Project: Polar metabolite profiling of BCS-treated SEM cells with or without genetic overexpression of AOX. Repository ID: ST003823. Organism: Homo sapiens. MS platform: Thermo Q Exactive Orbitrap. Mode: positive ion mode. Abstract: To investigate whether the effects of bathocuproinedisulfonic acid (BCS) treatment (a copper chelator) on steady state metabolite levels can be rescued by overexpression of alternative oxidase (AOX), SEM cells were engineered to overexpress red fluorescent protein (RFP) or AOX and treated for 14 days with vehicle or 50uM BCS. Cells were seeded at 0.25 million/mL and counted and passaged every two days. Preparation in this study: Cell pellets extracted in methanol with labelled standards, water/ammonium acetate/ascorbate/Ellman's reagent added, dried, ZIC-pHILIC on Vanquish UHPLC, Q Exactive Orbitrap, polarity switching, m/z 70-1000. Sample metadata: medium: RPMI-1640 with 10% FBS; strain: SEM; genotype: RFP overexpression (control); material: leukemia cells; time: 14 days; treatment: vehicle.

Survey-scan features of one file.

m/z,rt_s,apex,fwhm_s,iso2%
71.085,362,4.6e4,9,-
326.252,362,4.5e4,43,-
311.166,362,3.9e4,10,-
399.248,364,2.7e5,166,-
192.050,364,2.5e5,30,-
836.905,364,2.4e5,37,30
91.107,364,1.8e5,18,-
370.231,364,1.6e5,16,-
138.122,364,1.5e5,18,-
320.077,364,1.5e5,24,-
194.084,364,1.3e5,37,-
185.128,364,1.3e5,82,-
210.060,364,1.1e5,28,-
363.170,364,1.1e5,30,-
214.180,364,9.0e4,72,-
168.090,364,8.7e4,15,-
346.148,364,7.1e4,24,-
228.122,364,7.0e4,69,-
252.997,364,6.9e4,58,-
207.123,364,6.6e4,64,-
517.420,364,6.5e4,12,-
297.133,364,6.4e4,76,-
304.149,364,5.6e4,7,-
270.115,364,4.8e4,31,-
226.180,365,5.8e5,76,-
118.081,365,3.7e5,13,-
134.117,365,2.6e5,27,-
118.082,365,2.4e5,10,-
119.083,365,1.7e5,12,-
133.099,365,1.2e5,16,-
118.120,365,1.1e5,15,-
256.175,365,1.1e5,88,-
211.169,365,8.3e4,65,-
79.021,365,8.3e4,126,-
175.090,365,6.9e4,169,-
323.143,365,5.8e4,7,-
103.955,365,5.5e4,44,-
213.087,365,5.5e4,13,-
156.138,365,5.4e4,41,-
195.138,365,5.1e4,104,-
